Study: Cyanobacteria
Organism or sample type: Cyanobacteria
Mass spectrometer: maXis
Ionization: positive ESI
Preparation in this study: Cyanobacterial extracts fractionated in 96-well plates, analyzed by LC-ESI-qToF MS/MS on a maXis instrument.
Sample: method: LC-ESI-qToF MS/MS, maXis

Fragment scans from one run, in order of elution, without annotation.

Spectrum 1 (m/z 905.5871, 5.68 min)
129.9898 6
208.1692 12
208.2076 7
208.2449 6
218.1178 59
219.1215 11
236.1625 18
355.2325 5
453.2759 100
454.2752 42
455.2776 11
456.2932 5
475.2565 10
631.8640 6

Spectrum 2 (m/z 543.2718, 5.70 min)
223.0640 9
240.0980 16
331.0340 8
364.9099 11
367.6824 11
396.6659 10
475.2568 100
476.2605 30
476.3033 11
498.9973 8
507.5055 9
541.0487 9
541.2369 9
541.2833 11

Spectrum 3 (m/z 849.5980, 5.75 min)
153.0557 10
297.1212 11
322.1194 10
358.2050 9
397.2900 9
398.2842 15
475.2553 100
476.2596 50
477.2703 10
501.8413 9
524.2405 11
667.1306 9
772.7703 14
786.0084 11

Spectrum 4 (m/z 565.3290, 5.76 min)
140.0696 31
178.1612 30
226.9562 27
249.0689 28
269.9880 29
326.2444 49
370.2400 70
403.2639 29
455.9447 27
460.2804 27
468.2232 28
469.3038 100
470.3103 38
563.3615 30

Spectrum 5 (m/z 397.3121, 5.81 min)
98.0334 17
113.0195 31
140.0484 16
171.1148 20
253.1772 51
254.1842 18
259.1346 16
269.1753 23
283.1856 38
295.1846 100
323.2190 75
362.2387 17
379.2782 40
380.2804 19

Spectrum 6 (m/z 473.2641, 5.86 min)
133.0845 61
149.0481 57
155.0688 48
228.1300 100
240.0963 62
277.0371 50
364.1845 51
369.1952 50
390.1147 55
405.1982 56
426.3587 54
433.3225 56
435.0515 56
435.2674 63

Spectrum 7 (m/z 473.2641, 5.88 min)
122.0980 67
193.0466 56
216.1550 61
270.9992 100
273.0899 56
275.0730 54
287.1261 75
302.1675 54
333.0027 54
387.0900 55
394.1414 68
432.3244 59
433.3345 56
445.1994 64

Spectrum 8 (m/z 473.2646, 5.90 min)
150.0525 58
224.1560 64
228.1373 60
240.1027 97
241.1052 83
249.8892 66
290.6910 65
291.1628 65
367.1651 100
369.9026 60
386.2840 61
407.2015 66
409.9124 60
427.7935 70

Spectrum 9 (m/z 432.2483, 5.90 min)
98.9865 89
158.9672 65
181.1511 75
186.9523 73
253.1112 97
271.0943 97
307.2458 60
326.2111 63
387.2271 62
388.2374 67
391.1508 59
429.2847 90
430.3175 100
430.3829 73

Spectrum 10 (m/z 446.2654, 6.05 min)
144.9320 68
226.9534 72
235.0960 87
282.1111 73
314.9145 68
315.1970 75
345.3526 93
357.2083 65
360.0836 80
410.2795 90
428.2797 93
443.2245 100
443.2581 70
443.3043 75

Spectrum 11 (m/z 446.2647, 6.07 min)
128.9507 65
178.9724 82
217.1071 64
234.1136 67
288.0815 76
309.9761 68
368.6754 82
369.0461 88
370.2283 73
402.0824 76
402.2899 67
408.0576 82
410.2639 100
422.9225 70

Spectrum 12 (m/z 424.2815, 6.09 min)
161.0962 19
196.0886 17
197.0717 66
198.0779 9
199.0663 14
214.0989 15
216.0929 14
288.9233 8
382.1846 7
392.2332 100
393.2389 23
394.2317 42
395.2403 9
422.2454 7

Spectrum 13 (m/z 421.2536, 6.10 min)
119.0826 11
133.1015 7
161.0947 23
169.0796 6
179.0814 8
179.1877 6
196.0887 25
197.0724 93
198.0755 12
214.0978 40
391.0426 7
392.2334 100
393.2310 11
419.2461 20

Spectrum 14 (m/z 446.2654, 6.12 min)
161.0960 84
410.2650 100

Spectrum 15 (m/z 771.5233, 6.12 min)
187.0586 70
207.1152 67
215.1354 63
226.9774 66
245.1373 72
281.9673 66
309.1429 75
347.1929 72
424.9752 87
453.9800 79
498.9044 100
504.8869 70
675.3236 87
722.7508 75

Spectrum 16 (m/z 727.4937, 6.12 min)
140.9566 78
151.1124 71
241.1224 79
257.1319 100
285.1573 83
287.1163 79
333.2028 88
358.2245 71
360.9790 90
365.1231 72
374.2132 71
454.0478 78
563.1259 78
589.3723 76

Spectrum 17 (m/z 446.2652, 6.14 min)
410.2670 100

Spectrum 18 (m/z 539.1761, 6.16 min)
128.9552 70
177.0397 79
184.1039 67
302.1817 74
309.6750 67
324.0407 100
328.1263 74
371.8267 76
386.4682 68
480.4728 85
497.7540 68
498.4986 77
517.2259 73
537.3354 76

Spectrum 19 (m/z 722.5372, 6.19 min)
165.0827 75
201.1338 89
226.9564 75
247.2041 74
291.2412 77
299.1935 84
472.9089 100
514.8798 74
576.0430 77
631.2594 95
657.8921 89
680.3644 93
680.9926 87
718.2695 74

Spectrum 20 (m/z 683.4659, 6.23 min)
147.1010 68
207.1470 65
214.0687 64
225.1675 70
243.1197 57
245.1238 62
292.2305 100
305.1363 65
435.2180 61
492.9005 80
538.2207 59
539.7406 59
543.2458 61
557.3004 59

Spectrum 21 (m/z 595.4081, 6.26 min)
199.0932 51
213.0248 55
214.1124 44
226.9416 48
230.1122 47
243.1104 44
291.1804 44
301.1451 45
311.2166 49
317.1044 44
348.2359 43
430.9941 48
469.2297 51
509.2745 100

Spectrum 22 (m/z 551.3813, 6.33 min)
129.0975 58
143.0884 58
175.1330 59
185.0742 58
199.0912 100
213.1028 62
232.0918 77
249.1474 68
271.1630 59
365.0657 71
460.8782 64
481.8602 67
508.9767 69
547.4315 60

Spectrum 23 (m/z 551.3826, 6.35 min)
128.1518 67
170.0926 57
172.1177 56
199.0964 100
226.9530 90
227.9554 48
246.2407 48
311.1504 49
335.8992 56
442.4994 61
460.8139 58
465.2971 48
499.8107 51
519.4902 52

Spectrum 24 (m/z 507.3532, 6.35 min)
73.0736 64
127.0392 60
155.0657 62
156.0813 69
171.0620 100
199.0968 64
221.1333 73
227.2019 57
230.1236 59
231.0543 69
275.1356 58
287.1395 54
421.2207 70
441.2989 64

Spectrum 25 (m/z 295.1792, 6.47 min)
119.0841 34
122.0820 39
123.1109 33
139.0487 40
160.1336 100
161.1343 37
195.9345 31
221.0909 40
237.0779 44
252.2084 48
264.1302 46
279.2357 34
293.1738 32
293.2383 79

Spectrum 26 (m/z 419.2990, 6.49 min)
80.1033 86
121.1032 72
127.1483 77
129.0672 81
143.1445 100
165.1249 67
195.1245 70
227.0536 67
287.1444 78
293.1316 62
313.2404 78
333.1656 81
379.1614 67
382.1236 73

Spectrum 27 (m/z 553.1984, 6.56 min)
107.9690 10
133.0858 10
240.1050 10
308.0657 11
311.0677 10
331.2163 10
338.0533 10
350.0175 14
384.2001 11
419.1710 14
479.2528 12
495.0854 10
541.7255 12
551.3503 100

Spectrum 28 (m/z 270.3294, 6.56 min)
102.0219 89
135.0789 80
138.0600 91
154.9686 66
197.1086 71
201.9656 79
252.2048 79
252.9891 80
268.1615 100

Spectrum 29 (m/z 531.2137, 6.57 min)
127.0634 8
168.0811 9
186.0921 13
201.0918 10
218.1172 100
219.1183 11
286.0815 20
288.0792 18
288.1294 6
314.0763 15
315.0766 6
316.0716 10
490.0377 5
529.3650 8

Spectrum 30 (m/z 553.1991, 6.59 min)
150.0499 28
232.0921 27
240.1004 95
308.0604 64
310.0579 49
341.1443 47
355.1956 27
383.1921 100
384.1987 38
447.0890 36
449.0877 48
523.1206 35
542.9108 36
551.3547 90

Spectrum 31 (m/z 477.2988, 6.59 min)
135.0439 100
208.1283 81
232.1739 83
247.1110 72
260.1646 79
334.2356 71
397.1778 93
408.9143 71
415.2480 72
432.1759 71
439.3078 72
443.7734 85
475.2767 83
475.3227 76

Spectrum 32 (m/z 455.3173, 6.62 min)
126.0552 7
186.0617 5
186.0910 8
200.1073 6
201.0930 9
210.1882 14
212.1894 5
213.1616 5
218.1170 100
219.1208 16
238.1803 46
261.1297 5
318.1927 5
329.1866 6

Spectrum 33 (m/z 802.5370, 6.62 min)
218.1178 100
219.1191 31
270.3117 35
286.0710 17
287.0860 20
314.0741 16
531.1852 35
532.1818 45
533.1828 62
534.1891 27
535.1853 20
554.1665 14
555.1647 16
556.1732 14

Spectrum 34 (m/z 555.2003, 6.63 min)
553.1685 100

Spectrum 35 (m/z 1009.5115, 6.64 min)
477.2715 100
478.2748 30
479.2787 11
553.1659 63
554.1675 21
555.1638 73
556.1658 20
557.1689 7

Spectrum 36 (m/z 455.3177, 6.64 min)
111.1194 8
127.0615 10
139.1125 11
143.0867 5
149.0967 5
158.0996 5
179.1432 5
186.0909 10
187.0943 7
201.0880 8
210.1847 24
218.1167 100
219.1219 15
238.1804 23

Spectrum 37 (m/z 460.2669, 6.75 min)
144.0516 3
146.0686 49
157.1420 3
184.7923 3
185.0981 3
297.2295 3
336.1490 3
337.1546 100
338.1570 22
339.1635 3
354.1396 5
400.8551 3
418.4907 3

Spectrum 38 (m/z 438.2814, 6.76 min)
129.0704 8
153.0753 5
159.0814 7
166.0860 7
209.0943 10
209.1314 14
237.1272 63
238.1303 16
314.7675 5
315.1741 100
316.1769 22
317.1813 12
350.1479 6
408.2329 9

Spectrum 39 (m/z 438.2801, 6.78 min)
128.0596 6
156.0837 4
159.0780 10
179.0923 4
181.1005 7
193.1015 4
194.1094 5
209.1340 10
237.1265 73
238.1288 8
263.8910 4
315.1758 100
316.1770 46
408.2226 5

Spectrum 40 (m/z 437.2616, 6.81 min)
143.1455 10
159.0836 10
166.0732 16
167.0800 10
199.0726 10
210.1034 9
229.0706 10
237.1290 49
315.1750 100
315.2302 10
316.1738 33
350.1368 11
373.2333 9
435.2987 13

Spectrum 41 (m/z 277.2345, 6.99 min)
121.1006 82
135.1171 72
136.1176 37
147.1158 50
149.0227 34
149.1310 51
153.0922 30
163.1485 53
181.1232 37
231.1794 39
235.1697 34
241.1959 64
259.2065 100
275.1100 32

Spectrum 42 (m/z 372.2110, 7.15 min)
105.0701 79
106.0736 23
122.0949 34
123.0757 11
207.9812 12
215.1160 18
229.1960 14
297.1870 19
303.0610 13
309.0519 13
325.0119 11
336.2082 100
337.2101 27
338.2045 13

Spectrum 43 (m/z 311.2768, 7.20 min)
111.0408 72
169.0424 66
191.1810 47
197.1953 46
198.9540 62
214.1862 55
248.0943 56
251.2416 77
270.3226 59
272.2596 50
309.1241 51
309.1709 52
309.2158 100
309.2832 51

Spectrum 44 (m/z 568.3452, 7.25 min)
145.1062 25
163.0961 22
217.1435 22
226.9486 34
308.1947 36
309.2028 21
311.2580 30
342.2035 49
362.2443 100
363.2472 40
364.2527 19
382.2390 19
474.2935 29
492.2713 21

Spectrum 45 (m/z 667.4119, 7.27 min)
251.1282 69
279.1318 69
298.0010 61
301.1489 54
311.2576 60
313.2574 60
324.2023 82
326.8878 62
327.2044 100
376.1827 58
376.3216 91
379.2727 60
427.2259 58
463.8984 75

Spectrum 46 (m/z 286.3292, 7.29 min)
86.9663 36
107.1010 40
137.1293 32
146.1173 37
171.9918 31
179.0859 39
189.0632 34
226.9536 38
243.1518 34
253.0936 42
267.0807 32
284.2316 35
284.2915 36
284.3282 100

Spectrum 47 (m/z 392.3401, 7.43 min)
149.0234 24
150.0871 27
166.0833 29
178.1210 20
220.1665 23
221.1754 100
222.1808 92
236.1600 32
250.1808 51
264.1891 19
290.2059 45
302.1898 19
374.3018 87
375.3043 61

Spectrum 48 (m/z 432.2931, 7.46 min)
129.0545 72
173.0794 59
185.1359 65
187.0850 60
201.1216 68
205.0490 56
211.1515 60
226.9510 100
241.1951 64
248.0762 77
293.8700 59
311.2925 59
356.9497 68
396.7579 71

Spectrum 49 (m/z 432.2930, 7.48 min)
124.0826 70
157.1043 99
167.1054 83
259.0962 89
277.7509 71
288.8126 76
294.9555 81
311.2923 64
354.2627 66
357.8447 70
369.3585 69
377.6938 90
423.4096 79
430.3948 100

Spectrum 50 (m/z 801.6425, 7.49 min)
158.9629 6
161.0218 6
226.9561 7
262.1814 6
392.3134 20
430.8696 7
432.2625 100
433.2674 22
434.2615 39
434.3254 9
435.2661 10
453.3331 6
454.3485 6
745.3954 7

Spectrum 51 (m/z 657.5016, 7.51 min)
111.1250 48
155.0163 47
215.1049 50
228.0324 49
269.1237 44
294.0881 56
297.1536 44
322.1779 45
336.3236 74
357.1500 75
358.1459 100
516.3413 47
572.2793 45
596.2451 48

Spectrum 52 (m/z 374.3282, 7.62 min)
115.1099 21
207.9863 100
208.9846 33
246.1585 20
267.0158 22
272.1254 23
303.1866 21
333.2325 23
335.1496 22
335.2552 20
349.7119 21
358.3078 22
372.1519 26
372.2453 24

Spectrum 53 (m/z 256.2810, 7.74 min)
91.0530 68
134.1122 85
138.9645 77
149.0154 60
157.1566 90
161.1302 95
166.9843 72
168.9391 100
174.0962 85
230.8896 80
238.2186 85
254.0599 73
254.1043 63
254.2154 70

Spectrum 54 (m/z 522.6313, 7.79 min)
132.0485 90
184.9001 90
206.9220 68
253.1568 68
286.1401 83
359.2496 73
361.1341 100
361.2892 100
479.3467 77
483.3282 92
491.2919 95
494.2823 75
497.2375 70
519.2444 70

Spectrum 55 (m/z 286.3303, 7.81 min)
121.9680 56
131.1058 47
137.0989 100
138.1330 51
183.0916 49
197.2372 52
203.9160 56
219.8967 49
222.1035 53
222.9316 58
248.1445 51
262.0766 53
268.2101 47
284.3318 45

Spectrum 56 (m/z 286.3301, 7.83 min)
48.9917 100
103.0763 75
111.1331 68
118.0357 70
121.1014 83
146.0617 70
158.9601 71
207.0649 81
220.9335 75
226.2535 70
238.0064 83
262.1699 78
267.1648 63
284.2921 95

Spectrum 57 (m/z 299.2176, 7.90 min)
123.0843 61
123.1152 51
153.1211 56
220.2161 100
237.2267 68
255.2306 49
256.1375 48
257.2443 51
258.2852 58
265.1741 61
275.1887 49
283.1780 63
297.1933 72
297.2431 49

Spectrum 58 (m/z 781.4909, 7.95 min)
159.0952 55
350.2723 51
363.2876 63
405.2348 69
428.2816 54
469.2901 100
470.2942 88
476.2351 52
477.0040 51
508.2513 65
512.1617 58
539.3024 55
551.3645 54
737.4271 60

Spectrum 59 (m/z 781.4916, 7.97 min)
128.9544 22
190.0075 27
200.9512 28
277.1465 26
307.1375 23
373.2195 24
469.2957 100
470.3007 34
493.2815 38
539.3036 28
597.7448 24
707.4408 24
717.9375 24
779.0662 26

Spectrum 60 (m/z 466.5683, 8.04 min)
122.0357 53
148.0496 47
173.1254 49
179.1144 61
200.0438 57
226.9537 55
239.1645 56
345.0667 56
393.4133 47
400.2988 57
463.2711 100
463.7852 84
464.3155 76
464.7799 70
